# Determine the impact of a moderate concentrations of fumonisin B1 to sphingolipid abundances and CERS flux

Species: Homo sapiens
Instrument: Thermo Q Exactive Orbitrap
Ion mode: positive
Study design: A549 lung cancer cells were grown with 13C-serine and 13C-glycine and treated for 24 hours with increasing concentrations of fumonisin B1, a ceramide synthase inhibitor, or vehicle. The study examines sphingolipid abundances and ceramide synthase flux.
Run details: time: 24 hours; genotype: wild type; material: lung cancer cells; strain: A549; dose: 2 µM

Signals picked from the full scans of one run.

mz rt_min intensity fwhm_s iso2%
756.482 10.21 6.2e5 5 12
712.518 10.21 4.7e5 5 10
328.321 10.22 8.6e5 5 -
1195.222 10.22 2.7e5 5 -
874.544 10.22 2.2e5 7 -
597.488 10.23 3.8e5 6 -
711.492 10.23 1.9e5 6 -
523.473 10.23 1.4e5 12 -
554.342 10.24 2.1e5 9 -
879.500 10.24 2.0e5 4 -
776.581 10.25 1.3e6 5 13
892.519 10.25 4.0e5 13 -
870.537 10.25 1.7e5 8 -
798.564 10.26 2.9e5 10 -
913.498 10.26 2.4e5 13 -
802.596 10.26 1.5e5 8 -
858.280 10.27 5.1e5 8 -
813.548 10.27 1.7e5 6 -
566.455 10.28 4.7e5 6 -
876.291 10.28 3.9e5 7 -
785.507 10.28 1.7e5 6 -
898.273 10.28 1.5e5 7 -
676.492 10.28 3.1e5 11 -
817.500 10.28 3.0e5 11 -
427.357 10.28 2.4e5 6 -
522.392 10.28 1.7e5 5 -
565.519 10.29 2.5e5 8 -
519.514 10.29 1.7e5 5 -
914.501 10.29 1.4e5 12 -
886.560 10.30 8.4e5 17 20
582.546 10.30 3.4e5 7 -
388.357 10.30 1.6e5 5 -
891.514 10.31 6.1e5 21 -
640.413 10.31 4.9e5 4 -
719.570 10.31 3.4e5 6 23
645.369 10.31 3.1e5 4 -
567.324 10.31 2.8e5 4 -
661.528 10.32 4.0e5 5 -
774.565 10.33 2.8e5 11 -
587.502 10.33 2.2e5 7 -
756.311 10.33 2.1e5 6 -
853.482 10.34 2.0e5 5 -
831.500 10.35 5.9e5 7 -
826.545 10.35 5.9e5 6 10
809.518 10.35 3.1e5 7 -
777.507 10.35 1.9e5 6 -
442.331 10.35 1.4e5 3 -
812.544 10.35 2.8e5 10 -
818.503 10.35 1.8e5 5 -
573.488 10.35 1.7e5 15 -
862.560 10.36 3.0e5 12 -
691.539 10.36 1.9e5 5 -
758.287 10.38 8.6e5 5 -
339.289 10.38 6.5e5 8 -
795.517 10.38 2.1e5 11 -
793.324 10.38 1.8e5 4 -
1258.809 10.38 1.6e5 5 -
659.560 10.38 1.5e5 18 -
843.516 10.39 1.2e6 11 14
797.437 10.39 9.9e5 5 -
1571.887 10.39 9.6e5 5 38
786.447 10.39 7.5e5 5 -
1566.932 10.39 5.8e5 4 43
777.441 10.39 4.8e5 5 -
1549.905 10.39 4.3e5 5 51
865.497 10.39 3.8e5 13 -
808.429 10.39 3.5e5 5 -
851.523 10.39 3.4e5 5 -
1166.762 10.39 3.1e5 5 -
783.969 10.39 3.0e5 5 -
713.612 10.39 2.8e5 5 -
878.576 10.39 2.5e5 8 46
694.429 10.39 2.1e5 5 -
798.279 10.39 1.5e5 5 -
805.423 10.39 1.4e5 4 -
1572.387 10.39 1.4e5 3 -
838.560 10.40 1.6e6 11 16
1184.772 10.40 6.5e5 5 25
551.559 10.40 3.8e5 5 -
366.139 10.40 3.6e5 4 -
766.451 10.40 2.3e5 4 -
760.558 10.40 2.0e5 5 32
611.504 10.40 1.8e5 8 -
875.665 10.40 1.6e5 4 -
884.565 10.41 4.1e5 5 -
926.577 10.41 1.4e5 6 55
739.514 10.41 2.0e5 9 -
684.497 10.41 1.4e5 6 -
874.275 10.42 8.5e5 22 -
750.565 10.42 7.4e5 5 18
530.376 10.42 1.9e5 4 -
734.497 10.43 5.0e5 9 56
781.471 10.43 2.1e5 10 -
492.327 10.43 1.6e5 5 -
478.368 10.44 3.1e5 5 -
888.577 10.44 3.0e5 10 -
463.378 10.44 1.7e5 6 -
791.308 10.45 5.1e5 5 -
902.577 10.45 5.0e5 4 53
680.523 10.45 2.1e5 6 -
759.489 10.46 5.9e5 9 -
893.532 10.46 2.1e5 9 -
857.516 10.47 1.7e6 8 11
1415.872 10.47 5.7e5 5 32
879.498 10.47 4.6e5 7 -
719.430 10.47 1.7e5 6 -
835.534 10.48 9.9e5 8 -
850.252 10.48 7.8e5 5 58
821.533 10.48 6.6e5 11 15
1410.916 10.48 5.5e5 5 32
1393.889 10.48 5.2e5 5 41
803.523 10.48 8.6e5 6 13
883.535 10.48 3.7e5 3 -
710.512 10.48 2.6e5 6 -
445.368 10.48 2.5e5 6 -
488.395 10.48 2.3e5 5 -
900.561 10.49 1.1e6 5 -
905.516 10.49 6.4e5 5 -
636.497 10.49 3.2e5 6 -
1401.860 10.49 2.8e5 5 48
342.337 10.49 1.6e5 3 -
927.498 10.49 1.6e5 4 -
623.504 10.50 1.3e6 5 10
1384.832 10.50 3.3e5 5 42
1406.814 10.50 2.6e5 5 59
340.357 10.51 3.8e5 5 -
756.311 10.51 2.1e5 7 -
772.302 10.51 1.8e5 4 -
687.544 10.52 4.1e5 6 -
433.331 10.52 3.6e5 11 -
1736.091 10.52 2.1e5 3 -
879.569 10.53 2.0e5 5 -
1718.053 10.53 1.5e5 3 -
717.554 10.54 1.2e6 5 14
903.498 10.54 1.0e6 5 -
682.460 10.54 8.4e5 5 -
897.490 10.54 4.0e5 5 -
698.512 10.54 3.7e5 5 -
1740.043 10.54 2.7e5 4 54
687.415 10.54 2.6e5 5 -
786.510 10.54 2.3e5 10 -
833.505 10.54 2.0e5 5 -
950.574 10.54 2.0e5 6 -
760.717 10.54 1.8e5 17 -
808.513 10.54 1.5e5 5 -
758.287 10.55 1.1e6 4 -
811.523 10.55 6.8e5 7 -
762.663 10.55 6.8e5 29 -
762.520 10.55 3.1e5 10 -
864.576 10.55 2.5e5 12 -
542.324 10.55 2.4e5 5 -
1181.753 10.55 2.2e5 4 -
793.324 10.55 2.2e5 4 -
776.297 10.55 2.0e5 4 -
739.536 10.55 1.6e5 5 -
722.533 10.55 1.6e5 4 -
609.371 10.55 1.6e5 4 -
853.539 10.55 1.4e5 3 -
928.592 10.55 8.1e5 6 40
513.476 10.55 2.7e5 23 -
798.564 10.55 2.1e5 6 -
807.485 10.55 1.9e5 4 -
782.546 10.55 1.6e5 4 -
785.504 10.56 5.6e5 8 -
804.612 10.56 3.4e5 5 -
782.495 10.56 1.7e5 7 -
654.449 10.56 1.5e5 4 -
760.513 10.57 6.4e5 9 -
764.544 10.57 1.6e5 7 -
608.465 10.58 5.4e5 6 -
809.504 10.58 3.9e5 4 -
687.183 10.58 2.3e5 8 -
788.297 10.58 1.5e5 3 -
774.281 10.59 1.2e6 5 -
791.308 10.59 7.5e5 6 -
776.580 10.59 4.5e5 9 -
1295.215 10.59 1.6e5 5 -
805.615 10.59 1.5e5 6 -
796.263 10.59 1.5e5 4 -
850.546 10.60 1.8e6 5 -
931.532 10.60 4.6e5 4 -
872.529 10.60 3.5e5 4 -
910.553 10.60 1.7e5 3 -
844.585 10.60 1.5e5 3 -
649.519 10.61 1.1e6 6 12
926.576 10.61 9.8e5 6 -
512.473 10.61 7.5e5 25 -
746.250 10.61 1.9e5 4 -
744.234 10.61 1.8e5 6 -
828.565 10.62 1.5e6 5 19
686.182 10.62 4.0e5 7 -
698.455 10.62 2.3e5 4 -
554.514 10.62 2.2e5 6 -
393.195 10.62 1.5e5 8 -
552.535 10.62 1.4e5 7 -
929.513 10.62 8.6e5 7 -
681.428 10.62 4.4e5 5 -
1730.132 10.62 2.1e5 3 -
759.714 10.63 7.3e5 26 -
872.657 10.63 6.3e5 8 18
1787.117 10.63 5.4e5 4 48
662.512 10.63 5.1e5 9 -
923.505 10.63 4.9e5 6 -
690.507 10.63 4.5e5 13 -
661.438 10.63 3.0e5 5 -
1713.104 10.63 2.2e5 4 -
1560.086 10.63 2.0e5 4 -
1227.758 10.63 2.0e5 5 -
841.579 10.63 1.7e5 9 -
760.265 10.63 1.5e5 5 -
640.588 10.63 1.4e5 9 -
1792.073 10.64 5.7e5 4 43
1735.089 10.64 2.9e5 4 69
756.702 10.64 2.9e5 23 -
1660.067 10.64 2.7e5 5 40
752.539 10.64 2.5e5 4 -
1763.114 10.64 1.7e5 5 -
1649.068 10.64 1.5e5 4 -
1768.068 10.64 1.5e5 5 -
779.641 10.64 1.4e5 17 -
355.070 10.64 1.4e5 13 -
634.480 10.65 8.9e5 6 -
1638.086 10.65 5.7e5 4 48
592.321 10.65 3.6e5 4 -
1770.090 10.65 2.1e5 4 -
626.216 10.65 1.8e5 4 -
506.442 10.65 1.5e5 15 -
775.526 10.66 1.2e6 6 -
340.357 10.66 1.2e6 5 -
751.523 10.66 9.6e5 9 -
748.512 10.66 2.8e5 8 -
563.504 10.67 6.8e5 13 -
837.539 10.67 5.9e5 6 -
1226.809 10.67 5.7e5 4 42
910.581 10.67 5.2e5 4 31
500.472 10.67 3.0e5 20 -
798.279 10.67 2.8e5 4 -
797.508 10.67 2.7e5 5 -
773.505 10.67 2.2e5 8 -
910.539 10.67 2.0e5 5 -
732.234 10.67 2.0e5 4 -
778.638 10.67 1.8e5 21 -
706.538 10.68 2.7e5 9 -
785.544 10.68 2.0e5 5 -
624.593 10.68 1.5e5 4 -
908.562 10.69 5.3e5 4 -
852.611 10.69 1.6e5 5 -
772.302 10.69 1.6e5 4 -
477.467 10.69 2.8e5 8 -
523.472 10.69 1.9e5 17 -
1563.050 10.69 1.5e5 4 -
824.581 10.70 2.0e5 12 -
774.573 10.70 1.6e5 4 -
740.549 10.71 1.1e6 4 -
866.575 10.71 4.2e5 6 69
784.513 10.71 3.7e5 5 -
501.464 10.71 2.5e5 5 -
849.549 10.71 2.4e5 9 -
1418.049 10.71 1.9e5 3 -
724.529 10.71 1.6e5 4 -
828.253 10.71 1.5e5 6 -
762.531 10.72 1.8e6 5 6
479.482 10.72 1.6e6 6 -
589.519 10.72 9.8e5 10 -
496.509 10.72 9.1e5 6 -
567.528 10.72 4.9e5 5 -
871.531 10.72 2.6e5 6 -
716.463 10.72 2.1e5 5 -
724.489 10.72 1.9e5 7 -
778.505 10.72 1.9e5 4 -
1647.069 10.72 1.8e5 5 -
734.213 10.72 1.8e5 3 -
718.218 10.72 1.7e5 5 -
935.590 10.72 1.6e5 6 -
861.549 10.73 6.7e5 10 -
823.298 10.73 4.8e5 18 -
462.147 10.73 4.6e5 6 -
429.089 10.73 3.9e5 6 -
445.120 10.73 3.0e5 7 -
1732.282 10.73 2.5e5 3 -
1762.179 10.73 2.1e5 4 -
788.297 10.73 2.0e5 6 -
720.198 10.73 1.9e5 2 -
826.596 10.73 1.7e5 7 -
833.515 10.73 1.6e5 7 -
1643.120 10.73 1.5e5 5 -
854.647 10.74 9.7e5 5 -
876.629 10.74 4.4e5 5 -
893.610 10.74 4.4e5 5 -
495.527 10.74 3.2e5 4 -
1617.177 10.74 3.0e5 3 -
792.573 10.74 2.7e5 12 -
774.505 10.74 2.4e5 6 -
788.537 10.74 2.4e5 14 -
734.570 10.74 2.3e5 6 -
512.531 10.74 1.8e5 4 -
531.548 10.74 1.8e5 3 -
690.187 10.74 1.4e5 3 -
547.508 10.75 2.7e5 7 -
934.551 10.75 2.4e5 6 -
728.296 10.75 2.4e5 5 -
836.637 10.75 2.3e5 4 -
533.529 10.75 1.5e5 5 -
587.539 10.75 1.4e5 4 -
366.373 10.76 6.7e5 5 -
573.522 10.76 5.3e5 5 -
880.644 10.76 1.9e5 3 -
791.308 10.76 1.8e6 5 -
568.566 10.76 4.6e5 6 -
796.263 10.76 4.6e5 5 -
605.551 10.76 3.1e5 8 -
637.519 10.76 2.4e5 6 -
926.667 10.76 2.1e5 5 -
787.532 10.76 2.1e5 6 -
914.576 10.76 2.0e5 4 -
912.569 10.76 1.9e5 11 -
794.534 10.76 1.7e5 4 -
642.318 10.76 1.6e5 3 -
566.551 10.77 4.1e5 6 -
736.513 10.77 3.4e5 6 -
811.559 10.77 2.4e5 5 -
551.540 10.77 2.3e5 8 -
619.566 10.77 1.6e5 8 -
739.523 10.78 1.4e6 6 12
551.504 10.78 8.8e5 9 -
895.531 10.78 8.4e5 4 -
549.524 10.78 6.9e5 6 -
531.514 10.78 3.8e5 7 -
736.528 10.78 3.3e5 4 -
761.503 10.78 3.1e5 4 -
695.444 10.78 2.9e5 6 -
825.538 10.78 2.0e5 5 -
891.302 10.78 1.5e5 6 -
890.575 10.79 1.9e6 5 16
650.512 10.79 9.2e5 4 -
835.520 10.79 8.5e5 5 -
873.549 10.79 8.0e5 5 -
739.507 10.79 8.0e5 4 -
881.595 10.79 6.1e5 6 29
623.386 10.79 5.2e5 5 -
701.431 10.79 3.9e5 5 -
737.502 10.79 2.4e5 4 -
711.476 10.79 2.2e5 5 -
917.513 10.79 1.6e5 4 -
567.324 10.79 1.5e5 2 -
643.565 10.79 1.4e5 4 -
912.596 10.80 1.0e6 5 26
681.455 10.80 8.0e5 5 -
858.280 10.80 2.7e5 6 -
841.555 10.80 2.4e5 12 -
692.466 10.80 1.8e5 3 -
934.579 10.80 1.8e5 4 -
584.525 10.80 1.7e5 4 -
737.516 10.80 1.5e5 4 -
867.537 10.80 1.4e5 3 -
709.610 10.81 1.3e6 6 -
810.528 10.81 1.1e6 6 57
845.554 10.81 4.7e5 4 -
585.524 10.81 4.5e5 4 -
790.313 10.81 4.1e5 4 -
772.302 10.81 3.6e5 5 -
756.554 10.81 3.3e5 5 -
832.510 10.81 2.5e5 6 -
550.492 10.81 2.2e5 11 -
671.384 10.81 2.0e5 3 -
708.554 10.81 1.4e5 4 -
806.554 10.82 1.2e6 17 -
666.428 10.82 8.9e5 5 -
593.339 10.82 4.3e5 4 -
624.389 10.82 2.8e5 5 -
748.571 10.82 2.7e5 4 -
862.581 10.82 2.4e5 6 -
748.544 10.82 2.3e5 17 -
621.582 10.82 2.0e5 5 -
798.529 10.82 1.8e5 5 -
627.362 10.82 1.3e6 7 21
801.538 10.82 8.5e5 6 -
777.539 10.82 6.8e5 10 -
644.389 10.82 4.2e5 8 -
771.527 10.82 3.8e5 5 -
750.564 10.82 2.5e5 4 -
803.544 10.82 1.9e5 4 -
800.583 10.82 1.9e5 14 -
692.605 10.82 1.7e5 4 -
709.459 10.82 1.6e5 3 -
683.549 10.82 1.6e5 5 -
537.277 10.82 1.5e5 3 -
668.465 10.83 5.7e5 5 -
688.528 10.83 3.8e5 7 -
774.528 10.83 2.5e5 6 -
470.369 10.83 1.9e5 4 -
638.608 10.83 1.7e5 7 -
789.539 10.84 1.5e6 16 -
883.531 10.84 7.2e5 5 -
1024.678 10.84 5.5e5 5 37
786.529 10.84 4.2e5 10 -
862.553 10.84 3.9e5 5 -
469.365 10.84 3.1e5 5 -
974.268 10.84 2.6e5 9 -
750.505 10.84 2.1e5 17 -
